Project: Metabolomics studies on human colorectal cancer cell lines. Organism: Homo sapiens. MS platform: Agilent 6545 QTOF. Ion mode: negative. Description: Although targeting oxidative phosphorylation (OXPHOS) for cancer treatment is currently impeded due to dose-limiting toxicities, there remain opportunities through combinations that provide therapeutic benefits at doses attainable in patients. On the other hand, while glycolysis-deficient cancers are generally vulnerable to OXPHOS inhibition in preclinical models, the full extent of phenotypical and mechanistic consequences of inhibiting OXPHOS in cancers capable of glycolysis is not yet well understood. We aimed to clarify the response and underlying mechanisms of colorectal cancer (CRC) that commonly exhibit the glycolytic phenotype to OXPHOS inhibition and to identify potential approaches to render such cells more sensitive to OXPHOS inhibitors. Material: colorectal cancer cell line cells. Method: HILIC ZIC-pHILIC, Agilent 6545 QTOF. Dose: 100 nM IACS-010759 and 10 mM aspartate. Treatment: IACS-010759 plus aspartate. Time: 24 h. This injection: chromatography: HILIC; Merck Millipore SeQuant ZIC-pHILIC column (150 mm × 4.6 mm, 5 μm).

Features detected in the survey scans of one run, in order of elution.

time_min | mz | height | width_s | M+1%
10.65 | 195.005 | 2.1e3 | 41 | -
10.65 | 191.017 | 2.0e3 | 57 | -
10.66 | 171.013 | 2.6e3 | 103 | -
10.67 | 326.030 | 2.7e3 | 55 | -
10.67 | 169.098 | 2.7e3 | 91 | -
10.67 | 326.187 | 2.1e3 | 83 | -
10.67 | 253.017 | 2.0e3 | 16 | -
10.67 | 193.050 | 2.0e3 | 41 | -
10.69 | 98.025 | 3.3e3 | 27 | -
10.70 | 188.041 | 4.8e3 | 3 | -
10.71 | 331.001 | 2.4e3 | 30 | -
10.71 | 138.001 | 2.2e3 | 19 | -
10.73 | 111.019 | 3.2e3 | 22 | -
10.73 | 166.070 | 2.7e3 | 71 | -
10.73 | 164.035 | 2.5e3 | 65 | -
10.73 | 326.036 | 2.5e3 | 10 | -
10.76 | 311.188 | 3.0e3 | 20 | -
10.77 | 116.048 | 3.1e3 | 29 | -
10.77 | 416.112 | 3.1e3 | 30 | -
10.78 | 116.035 | 6.3e3 | 27 | -
10.78 | 74.036 | 2.6e3 | 26 | -
10.80 | 388.968 | 2.1e3 | 135 | -
10.82 | 544.992 | 2.5e3 | 5 | -
10.83 | 325.203 | 2.6e3 | 3 | -
10.84 | 74.025 | 4.0e3 | 27 | -
10.85 | 603.988 | 2.2e3 | 11 | -
10.86 | 199.037 | 5.0e3 | 24 | -
10.86 | 281.003 | 3.8e3 | 66 | -
10.87 | 258.099 | 2.4e3 | 18 | -
10.87 | 188.092 | 2.1e3 | 17 | -
10.89 | 295.002 | 2.4e3 | 66 | -
10.91 | 560.901 | 7.9e3 | 3 | -
10.91 | 84.009 | 2.4e3 | 24 | -
10.92 | 120.053 | 5.1e3 | 18 | -
10.92 | 258.079 | 3.9e3 | 19 | -
10.92 | 192.001 | 3.6e3 | 24 | -
10.92 | 192.020 | 2.2e3 | 25 | -
10.93 | 269.979 | 5.4e3 | 26 | -
10.93 | 231.005 | 5.3e3 | 210 | -
10.93 | 114.037 | 4.1e3 | 25 | -
10.93 | 91.029 | 2.5e3 | 26 | -
10.93 | 133.046 | 2.0e3 | 23 | -
10.94 | 204.064 | 4.6e3 | 30 | -
10.94 | 272.979 | 3.0e3 | 21 | -
10.94 | 218.103 | 2.1e3 | 18 | -
10.94 | 138.019 | 2.0e3 | 11 | -
10.95 | 1108.044 | 3.3e3 | 21 | -
10.95 | 269.999 | 2.7e3 | 26 | -
10.96 | 338.037 | 8.8e3 | 31 | -
10.96 | 199.055 | 2.7e3 | 26 | -
10.97 | 270.995 | 8.3e3 | 29 | 21
10.97 | 344.999 | 4.1e3 | 181 | -
10.97 | 133.031 | 3.1e3 | 22 | -
10.97 | 289.986 | 2.3e3 | 14 | -
10.97 | 329.116 | 2.0e3 | 55 | -
10.98 | 114.024 | 7.8e3 | 24 | -
10.98 | 193.014 | 6.0e3 | 26 | -
10.98 | 366.963 | 2.0e3 | 33 | -
11.00 | 90.027 | 9.2e3 | 27 | -
11.00 | 289.005 | 5.5e3 | 29 | -
11.00 | 293.196 | 2.1e3 | 28 | -
11.01 | 351.154 | 9.0e3 | 24 | 25
11.01 | 221.030 | 6.3e3 | 20 | -
11.01 | 147.060 | 5.9e3 | 14 | -
11.01 | 445.980 | 2.4e3 | 29 | -
11.01 | 381.000 | 2.2e3 | 32 | -
11.02 | 338.058 | 4.0e3 | 31 | -
11.02 | 211.009 | 3.7e3 | 28 | -
11.02 | 204.082 | 2.3e3 | 31 | -
11.02 | 283.283 | 2.0e3 | 114 | -
11.03 | 287.989 | 3.1e3 | 28 | -
11.03 | 418.098 | 2.8e3 | 6 | -
11.03 | 87.009 | 2.4e3 | 42 | -
11.04 | 562.900 | 4.3e3 | 5 | -
11.04 | 267.160 | 2.7e3 | 53 | -
11.04 | 331.001 | 2.5e3 | 28 | -
11.04 | 391.122 | 2.0e3 | 23 | -
11.05 | 166.075 | 4.1e3 | 28 | -
11.06 | 173.958 | 2.0e3 | 73 | -
11.07 | 237.006 | 3.2e3 | 27 | -
11.07 | 103.056 | 3.0e3 | 21 | -
11.07 | 135.031 | 2.5e3 | 24 | -
11.09 | 90.040 | 4.6e3 | 28 | -
11.09 | 261.097 | 2.1e3 | 22 | -
11.10 | 352.134 | 4.4e3 | 25 | -
11.10 | 247.457 | 2.8e3 | 6 | -
11.10 | 195.006 | 2.2e3 | 26 | -
11.11 | 148.049 | 2.0e3 | 26 | -
11.12 | 102.056 | 2.9e3 | 28 | -
11.12 | 311.188 | 2.6e3 | 9 | -
11.13 | 560.899 | 8.7e3 | 55 | -
11.13 | 189.075 | 3.5e3 | 10 | -
11.13 | 325.205 | 2.4e3 | 21 | -
11.16 | 250.977 | 2.0e3 | 9 | -
11.19 | 226.083 | 4.8e3 | 18 | -
11.19 | 120.053 | 4.3e3 | 21 | -
11.19 | 189.076 | 3.3e3 | 15 | -
11.19 | 226.102 | 2.7e3 | 16 | -
11.21 | 435.106 | 5.4e3 | 7 | -
11.23 | 494.994 | 2.8e3 | 15 | -
11.23 | 416.112 | 2.7e3 | 42 | -
11.23 | 232.925 | 2.2e3 | 107 | -
11.28 | 235.955 | 2.7e3 | 6 | -
11.30 | 418.098 | 3.1e3 | 15 | -
11.31 | 96.990 | 2.1e3 | 11 | -
11.32 | 96.980 | 2.5e3 | 4 | -
11.35 | 79.958 | 2.1e3 | 45 | -
11.35 | 471.966 | 2.0e3 | 11 | -
11.37 | 311.189 | 2.4e3 | 7 | -
11.38 | 138.000 | 2.2e3 | 16 | -
11.40 | 198.971 | 2.8e3 | 139 | -
11.41 | 146.981 | 2.6e3 | 37 | -
11.42 | 174.077 | 4.3e3 | 26 | -
11.42 | 100.934 | 2.4e3 | 41 | -
11.42 | 544.993 | 2.3e3 | 14 | -
11.44 | 174.093 | 2.2e3 | 26 | -
11.45 | 985.001 | 4.7e3 | 695 | -
11.47 | 373.083 | 3.0e3 | 63 | -
11.48 | 342.026 | 2.2e3 | 26 | -
11.49 | 258.941 | 2.4e3 | 119 | -
11.50 | 112.028 | 2.3e3 | 86 | -
11.51 | 188.939 | 2.6e3 | 42 | -
11.51 | 94.005 | 2.1e3 | 24 | -
11.54 | 311.187 | 2.4e3 | 11 | -
11.63 | 435.105 | 4.6e3 | 9 | -
11.63 | 138.019 | 2.0e3 | 30 | -
11.65 | 418.098 | 2.9e3 | 9 | -
11.65 | 189.038 | 2.1e3 | 3 | -
11.65 | 215.064 | 2.0e3 | 16 | -
11.66 | 326.031 | 3.1e3 | 78 | -
11.67 | 544.992 | 2.7e3 | 11 | -
11.68 | 444.997 | 3.3e3 | 4 | -
11.68 | 283.163 | 2.9e3 | 18 | -
11.68 | 494.994 | 2.9e3 | 6 | -
11.69 | 146.966 | 5.0e3 | 36 | -
11.69 | 280.078 | 3.8e3 | 19 | -
11.69 | 90.022 | 2.9e3 | 133 | -
11.71 | 161.061 | 2.4e3 | 25 | -
11.72 | 213.030 | 3.6e3 | 30 | -
11.72 | 438.965 | 2.2e3 | 227 | -
11.72 | 303.109 | 2.2e3 | 26 | -
11.72 | 101.072 | 2.0e3 | 16 | -
11.73 | 389.077 | 2.2e3 | 216 | -
11.74 | 120.053 | 4.3e3 | 14 | -
11.74 | 189.076 | 2.3e3 | 24 | -
11.75 | 213.013 | 6.9e3 | 28 | -
11.75 | 218.104 | 4.6e3 | 17 | -
11.76 | 161.046 | 4.7e3 | 23 | -
11.77 | 247.448 | 3.0e3 | 9 | -
11.78 | 281.111 | 5.4e3 | 28 | -
11.78 | 238.127 | 3.5e3 | 30 | -
11.82 | 279.079 | 9.1e3 | 23 | -
11.82 | 352.097 | 4.4e3 | 3 | -
11.82 | 187.071 | 2.5e3 | 9 | -
11.82 | 173.092 | 2.1e3 | 24 | -
11.83 | 135.104 | 2.7e3 | 20 | -
11.83 | 301.041 | 2.5e3 | 16 | -
11.83 | 223.189 | 2.1e3 | 20 | -
11.85 | 281.132 | 2.8e3 | 16 | -
11.86 | 187.075 | 3.1e3 | 3 | -
11.87 | 176.056 | 1.0e4 | 24 | 12
11.87 | 176.072 | 5.5e3 | 22 | -
11.89 | 257.078 | 4.5e3 | 21 | -
11.89 | 223.170 | 3.1e3 | 30 | -
11.90 | 418.099 | 3.0e3 | 9 | -
11.90 | 409.945 | 2.2e3 | 25 | -
11.91 | 257.098 | 2.7e3 | 23 | -
11.92 | 150.017 | 7.7e3 | 30 | -
11.92 | 150.032 | 3.9e3 | 28 | -
11.92 | 488.961 | 2.4e3 | 93 | -
11.92 | 191.028 | 2.0e3 | 11 | -
11.93 | 224.022 | 2.0e3 | 16 | -
11.95 | 544.991 | 2.5e3 | 8 | -
11.97 | 81.046 | 2.6e3 | 11 | -
11.98 | 281.002 | 3.9e3 | 36 | -
11.99 | 120.053 | 4.8e3 | 15 | -
12.00 | 61.003 | 5.5e3 | 26 | -
12.01 | 208.045 | 2.2e3 | 27 | -
12.02 | 560.899 | 8.7e3 | 11 | -
12.02 | 208.028 | 4.0e3 | 26 | -
12.02 | 1049.035 | 3.4e3 | 28 | -
12.02 | 212.017 | 2.1e3 | 11 | -
12.03 | 435.104 | 3.0e3 | 14 | -
12.03 | 295.002 | 2.6e3 | 34 | -
12.04 | 331.000 | 2.6e3 | 24 | -
12.04 | 160.098 | 2.0e3 | 22 | -
12.06 | 131.009 | 4.5e3 | 31 | -
12.08 | 173.056 | 6.9e3 | 23 | -
12.09 | 373.104 | 2.0e3 | 49 | -
12.09 | 94.005 | 2.0e3 | 18 | -
12.10 | 245.004 | 2.6e3 | 145 | -
12.11 | 126.919 | 6.9e3 | 193 | -
12.11 | 379.976 | 2.2e3 | 33 | -
12.11 | 436.086 | 2.0e3 | 22 | -
12.12 | 303.022 | 2.2e3 | 9 | -
12.13 | 293.197 | 2.0e3 | 14 | -
12.15 | 252.034 | 2.0e3 | 16 | -
12.18 | 100.934 | 2.4e3 | 21 | -
12.19 | 352.097 | 5.7e3 | 24 | -
12.19 | 247.444 | 2.7e3 | 5 | -
